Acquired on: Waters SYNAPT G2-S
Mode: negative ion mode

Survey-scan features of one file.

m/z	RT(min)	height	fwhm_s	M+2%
482.238	4.30	1.6e3	28	-
469.160	4.30	1.4e3	12	-
445.200	4.30	1.2e3	85	-
131.035	4.30	1.2e3	45	-
383.202	4.30	1.1e3	15	-
103.004	4.30	1.0e3	24	-
219.100	4.30	6.0e2	20	-
525.260	4.30	5.3e2	45	-
177.028	4.30	4.7e2	28	-
539.238	4.36	1.0e3	28	-
360.142	4.36	6.7e2	50	-
283.024	4.36	6.3e2	33	-
443.147	4.42	1.5e3	15	-
317.096	4.42	1.5e3	24	-
495.073	4.42	1.2e3	24	-
133.014	4.42	1.2e3	28	-
319.046	4.42	1.2e3	53	-
393.112	4.42	1.1e3	17	-
569.074	4.42	1.1e3	57	-
455.183	4.42	7.6e2	28	-
385.181	4.50	1.7e3	35	-
399.123	4.50	1.3e3	52	-
407.131	4.50	9.8e2	33	-
343.135	4.50	9.3e2	25	-
395.125	4.50	9.2e2	24	-
225.111	4.56	1.7e3	17	-
320.149	4.56	1.4e3	25	-
475.210	4.56	8.8e2	53	-
259.152	4.56	6.2e2	24	-
318.135	4.56	4.6e2	28	-
327.105	4.64	1.7e3	17	-
370.073	4.64	9.0e2	20	-
253.142	4.64	7.0e2	32	-
725.231	4.64	6.8e2	17	-
453.167	4.64	6.2e2	57	-
277.163	4.69	1.4e3	15	-
801.238	4.69	7.1e2	41	-
364.165	4.69	2.8e2	33	-
415.150	4.77	1.7e3	15	-
283.115	4.77	1.5e3	20	-
103.003	4.77	1.4e3	15	-
511.043	4.77	1.3e3	25	-
510.038	4.77	1.1e3	17	-
432.188	4.77	3.4e2	28	-
425.173	4.83	1.5e3	20	-
505.182	4.83	1.1e3	28	-
175.958	4.83	2.0e2	51	-
363.160	4.89	1.9e3	20	-
155.107	4.89	1.8e3	17	-
433.047	4.89	1.3e3	20	-
307.113	4.89	6.8e2	20	-
205.010	4.89	6.2e2	23	-
445.163	4.97	3.8e2	36	-
495.214	5.03	1.8e3	23	-
209.078	5.03	1.7e3	25	-
183.101	5.03	1.3e3	36	-
389.139	5.03	1.3e3	28	-
330.104	5.03	1.2e3	33	-
270.151	5.03	1.1e3	13	-
542.258	5.03	4.4e2	20	-
304.910	5.03	2.8e2	48	-
395.128	5.11	1.5e3	16	-
242.942	5.11	6.2e2	51	-
151.923	5.11	5.6e2	61	-
310.926	5.11	3.4e2	36	-
429.210	5.11	2.8e2	33	-
206.971	5.11	1.9e2	32	-
409.107	5.16	1.5e3	21	-
347.203	5.16	1.3e3	28	-
149.060	5.16	1.1e3	16	-
235.924	5.16	9.4e2	56	-
415.189	5.16	4.3e2	25	-
421.198	5.16	4.2e2	23	-
377.179	5.16	3.7e2	21	-
279.117	5.16	3.0e2	35	-
102.956	5.16	2.7e2	40	-
452.916	5.16	1.7e2	28	-
225.111	5.24	1.9e3	15	-
181.122	5.24	1.2e3	23	-
401.076	5.24	9.1e2	20	-
197.116	5.24	5.0e2	32	-
337.124	5.24	4.9e2	28	-
473.194	5.24	3.6e2	40	-
179.070	5.24	3.5e2	20	-
442.153	5.24	3.5e2	36	-
430.209	5.24	3.1e2	28	-
107.050	5.24	3.0e2	36	-
112.986	5.30	1.9e3	73	-
706.299	5.30	1.8e3	12	-
211.097	5.30	9.1e2	36	-
101.941	5.30	8.8e2	65	-
378.912	5.30	3.4e2	33	-
397.854	5.30	3.0e2	41	-
186.929	5.30	2.8e2	44	-
146.937	5.30	2.1e2	23	-
145.930	5.36	1.8e3	98	-
403.155	5.36	1.6e3	20	-
130.966	5.36	1.3e3	73	-
441.170	5.36	9.4e2	20	-
180.972	5.36	5.5e2	56	-
289.883	5.36	4.0e2	44	-
339.140	5.36	3.9e2	36	-
477.127	5.36	3.7e2	16	-
447.215	5.44	7.8e2	16	-
146.960	5.44	7.2e2	68	-
195.912	5.44	6.5e2	56	-
287.048	5.44	3.2e2	28	-
248.959	5.49	1.1e3	23	-
485.156	5.49	9.4e2	16	-
162.023	5.49	8.8e2	16	-
316.945	5.49	6.9e2	23	-
241.108	5.49	4.2e2	25	-
281.148	5.57	1.4e3	16	-
239.901	5.57	1.1e3	93	-
493.221	5.57	1.0e3	40	-
358.129	5.57	5.2e2	28	-
241.144	5.57	2.6e2	20	-
283.047	5.63	1.9e3	20	-
237.052	5.63	1.5e3	28	-
137.097	5.63	1.2e3	48	-
359.076	5.63	1.2e3	16	-
344.017	5.63	1.0e3	20	-
303.142	5.63	9.7e2	45	-
443.150	5.63	5.2e2	23	-
375.161	5.71	1.6e3	37	-
493.157	5.77	1.7e3	20	-
453.131	5.77	6.5e2	20	-
289.162	5.83	1.2e3	20	-
461.197	5.83	2.7e2	40	-
273.131	5.91	1.6e3	20	-
291.117	5.91	1.2e3	20	-
423.119	5.91	1.1e3	28	-
467.181	5.91	1.1e3	28	-
459.178	5.91	7.8e2	41	-
458.177	5.91	6.8e2	29	-
413.178	5.91	3.5e2	24	-
397.179	5.97	1.8e3	17	-
253.104	5.97	1.7e3	37	-
349.145	5.97	1.6e3	29	-
391.154	5.97	1.6e3	28	-
396.106	5.97	1.5e3	17	-
285.131	5.97	1.4e3	33	-
383.202	5.97	1.1e3	29	-
389.146	5.97	1.1e3	17	-
599.255	6.05	1.8e3	17	-
157.013	6.05	1.0e3	20	-
309.129	6.05	9.7e2	45	-
114.028	6.05	5.9e2	20	-
413.134	6.05	4.9e2	25	-
421.145	6.10	1.5e3	29	-
386.148	6.10	1.4e3	49	-
285.166	6.10	9.6e2	37	-
297.130	6.10	9.0e2	25	-
407.186	6.19	1.6e3	20	-
249.109	6.19	1.1e3	20	-
407.222	6.19	8.9e2	29	-
453.129	6.19	6.5e2	44	-
541.217	6.19	5.2e2	29	-
455.147	6.24	1.9e3	25	-
505.179	6.24	9.9e2	32	-
317.193	6.24	9.5e2	46	-
237.148	6.24	9.2e2	44	-
479.277	6.30	1.7e3	24	-
457.162	6.30	1.4e3	34	-
266.015	6.30	7.2e2	37	-
443.147	6.30	6.9e2	32	-
297.168	6.39	1.9e3	32	-
247.071	6.39	1.9e3	16	-
295.151	6.39	1.3e3	61	-
344.149	6.39	1.2e3	29	-
279.157	6.39	1.1e3	42	-
503.186	6.39	8.5e2	45	-
395.183	6.39	8.5e2	29	-
271.188	6.39	7.0e2	29	-
276.125	6.44	1.8e3	24	-
301.199	6.44	1.7e3	42	-
285.168	6.44	1.4e3	37	-
257.173	6.44	1.3e3	54	-
535.300	6.44	1.1e3	25	-
401.192	6.44	1.1e3	29	-
375.197	6.44	1.1e3	54	-
547.207	6.44	1.0e3	46	-
421.201	6.44	1.0e3	25	-
209.117	6.44	1.0e3	49	-
485.195	6.44	8.4e2	29	-
401.211	6.44	7.9e2	66	-
515.238	6.44	6.1e2	41	-
501.223	6.53	1.8e3	20	-
311.146	6.53	1.3e3	32	-
325.198	6.53	1.0e3	51	-
341.192	6.53	9.9e2	74	-
497.229	6.53	8.9e2	70	-
517.256	6.53	8.0e2	41	-
327.214	6.53	7.9e2	37	-
101.941	6.53	6.7e2	25	-
533.286	6.58	1.7e3	37	-
373.181	6.58	1.4e3	54	-
458.203	6.58	1.2e3	46	-
239.163	6.58	1.2e3	49	-
435.252	6.58	1.1e3	32	-
387.233	6.58	1.1e3	49	-
263.125	6.58	9.6e2	46	-
487.209	6.58	8.6e2	29	-
373.143	6.58	6.8e2	36	-
465.205	6.58	5.0e2	34	-
507.309	6.67	1.9e3	29	-
237.110	6.67	1.9e3	20	-
465.298	6.67	1.7e3	32	-
225.148	6.67	1.3e3	24	-
461.177	6.67	1.3e3	24	-
376.175	6.67	1.2e3	42	-
359.167	6.67	1.1e3	36	-
523.207	6.67	9.1e2	74	-
501.226	6.67	7.9e2	46	-
555.267	6.67	6.4e2	37	-
373.254	6.72	1.2e3	41	-
309.167	6.72	1.0e3	46	-
553.254	6.72	9.9e2	29	-
499.245	6.72	9.0e2	61	-
513.224	6.72	7.7e2	32	-
362.195	6.72	7.1e2	29	-
439.225	6.72	7.1e2	58	-
351.212	6.78	1.5e3	29	-
475.245	6.78	1.3e3	42	-
283.189	6.78	1.3e3	20	-
337.158	6.78	1.3e3	41	-
267.158	6.78	1.1e3	12	-
351.177	6.78	1.1e3	29	-
311.182	6.78	9.7e2	36	-
441.241	6.78	8.6e2	58	-
453.242	6.78	8.0e2	53	-
519.308	6.86	1.4e3	37	-
641.341	6.86	1.3e3	46	-
477.262	6.86	1.1e3	66	-
427.228	6.86	8.5e2	49	-
323.183	6.86	7.7e2	57	-
335.182	6.92	1.4e3	29	-
483.213	6.92	1.3e3	41	-
403.228	6.92	1.2e3	54	-
535.242	7.01	1.7e3	24	-
402.188	7.07	1.9e3	29	-
598.199	7.07	1.8e3	16	-
311.164	7.07	1.6e3	44	-
584.219	7.07	8.3e2	29	-
517.288	7.15	1.2e3	37	-
281.617	7.15	1.2e3	34	-
479.256	7.15	1.2e3	45	-
503.275	7.15	8.0e2	49	-
253.062	7.15	5.3e2	24	-
225.067	7.21	1.9e3	24	-
431.257	7.21	9.9e2	41	-
469.269	7.21	9.1e2	29	-
444.266	7.21	9.0e2	29	-
501.294	7.21	7.6e2	37	-
246.062	7.21	7.5e2	24	-
275.124	7.21	5.7e2	32	-
365.190	7.21	5.2e2	24	-
429.240	7.21	4.8e2	20	-
501.260	7.26	1.6e3	57	-
353.194	7.26	1.1e3	49	-
355.242	7.26	8.1e2	24	-
531.307	7.26	7.2e2	17	-
393.167	7.26	6.5e2	17	-
489.297	7.26	4.7e2	29	-
447.251	7.35	1.9e3	20	-
239.082	7.35	1.8e3	28	-
459.251	7.35	1.3e3	29	-
457.235	7.35	1.2e3	49	-
609.352	7.35	9.7e2	37	-
283.187	7.35	7.9e2	29	-
137.024	7.35	7.7e2	44	-
455.256	7.35	7.5e2	33	-
246.573	7.35	6.6e2	40	-
457.274	7.35	6.3e2	32	-
101.941	7.35	5.7e2	40	-
239.901	7.35	5.3e2	48	-
357.187	7.35	4.9e2	24	-
469.235	7.40	1.6e3	25	-
509.190	7.40	1.6e3	44	-
328.154	7.40	1.5e3	24	-
427.208	7.40	1.5e3	12	-
359.165	7.40	1.5e3	25	-
174.955	7.40	1.4e3	48	-
379.189	7.40	1.1e3	29	-
345.187	7.40	8.3e2	25	-
307.150	7.40	7.3e2	32	-
492.225	7.40	4.5e2	40	-
525.260	7.40	4.5e2	20	-
537.259	7.40	3.7e2	28	-
341.228	7.40	3.2e2	20	-
265.141	7.48	1.7e3	28	-
471.104	7.48	1.5e3	28	-
503.312	7.48	8.7e2	44	-
258.052	7.48	6.0e2	28	-
487.079	7.48	5.0e2	25	-
483.284	7.48	4.9e2	48	-
181.991	7.48	4.4e2	20	-
559.205	7.48	3.4e2	20	-
291.154	7.48	3.2e2	25	-
209.153	7.54	1.1e3	20	-
371.202	7.54	8.4e2	28	-
337.198	7.54	5.8e2	48	-
130.966	7.54	5.0e2	57	-
393.221	7.54	4.7e2	35	-
531.171	7.54	4.2e2	15	-
277.140	7.62	1.1e3	32	-
347.202	7.62	9.5e2	20	-
445.272	7.62	7.7e2	40	-
358.166	7.62	6.5e2	17	-
448.253	7.62	5.8e2	33	-
269.173	7.62	5.4e2	25	-
473.266	7.68	1.4e3	25	-
461.209	7.68	1.3e3	16	-
397.180	7.68	1.2e3	20	-
381.223	7.68	7.4e2	33	-
351.180	7.68	6.8e2	20	-
197.154	7.68	6.5e2	25	-
401.193	7.68	6.0e2	20	-
281.113	7.68	5.4e2	23	-
425.248	7.68	4.6e2	12	-
459.286	7.68	4.2e2	23	-
505.327	7.68	4.1e2	24	-
470.276	7.68	1.9e2	23	-
409.181	7.74	1.8e3	15	-
443.257	7.74	1.4e3	15	-
257.173	7.74	7.2e2	28	-
315.250	7.82	1.4e3	16	-
333.203	7.82	1.3e3	16	-
223.169	7.82	8.6e2	23	-
395.239	7.82	4.8e2	20	-
485.301	7.82	2.5e2	28	-
373.218	7.87	6.4e2	28	-
462.260	7.87	4.4e2	28	-
582.206	7.87	3.4e2	28	-
520.902	7.87	1.9e2	16	-
393.167	7.95	9.5e2	33	-
399.218	7.95	6.1e2	12	-
441.241	7.95	3.6e2	31	-
154.947	7.95	2.7e2	60	-
441.247	8.01	8.8e2	16	-
183.011	8.01	7.9e2	25	-
387.231	8.01	4.2e2	28	-
241.178	8.01	3.9e2	25	-
498.275	8.01	2.0e2	40	-
176.893	8.01	1.8e2	32	-
513.114	8.01	1.4e2	28	-
443.219	8.09	9.7e2	12	-
281.117	8.09	6.6e2	48	-
399.233	8.09	3.5e2	28	-
313.235	8.09	3.4e2	25	-
266.586	8.09	2.5e2	36	-
358.841	8.09	1.8e2	40	-
423.232	8.15	2.0e2	28	-
157.931	8.21	3.4e2	56	-
668.201	8.21	2.8e2	31	-
498.284	8.21	2.8e2	51	-
337.179	8.21	1.2e2	28	-
353.196	8.21	1.2e2	15	-
150.915	8.28	5.8e2	124	-
411.232	8.28	4.6e2	25	-
256.844	8.28	3.2e2	76	-
578.237	8.28	3.0e2	23	-
238.931	8.28	2.2e2	28	-
313.603	8.28	1.7e2	20	-
191.917	8.28	1.2e2	28	-
343.245	8.34	7.5e2	12	-
239.084	8.34	3.6e2	33	-
225.067	8.34	3.3e2	28	-
121.029	8.42	1.8e2	53	-
573.170	8.48	1.2e3	20	-
118.927	8.48	5.4e2	53	-
307.193	8.48	2.6e2	36	-
129.935	8.48	2.1e2	60	-
339.907	8.48	1.9e2	48	-
192.927	8.56	4.4e2	112	-
381.226	8.56	2.0e2	20	-
354.826	8.56	1.3e2	36	-
295.225	8.61	4.8e2	48	-
335.222	8.61	4.0e2	49	-
266.148	8.61	3.9e2	59	-
231.930	8.61	3.1e2	99	-
309.170	8.67	6.3e2	43	-
321.206	8.67	3.2e2	76	-
395.241	8.75	5.2e2	28	-
174.863	8.75	3.0e2	36	-
343.245	8.81	1.8e3	28	-
315.251	8.81	1.6e3	16	-
297.239	8.81	1.5e3	16	-
267.142	8.81	2.1e2	20	-
330.896	8.81	1.9e2	72	-
118.933	8.81	1.9e2	36	-
330.875	8.81	1.6e2	33	-
187.940	8.89	3.6e2	112	-
240.909	8.89	2.4e2	88	-
269.210	8.95	7.6e2	20	-
283.107	8.95	6.0e2	33	-
474.276	8.95	4.3e2	33	-
279.159	8.95	3.8e2	25	-
307.189	8.95	3.4e2	40	-
349.200	8.95	2.1e2	28	-
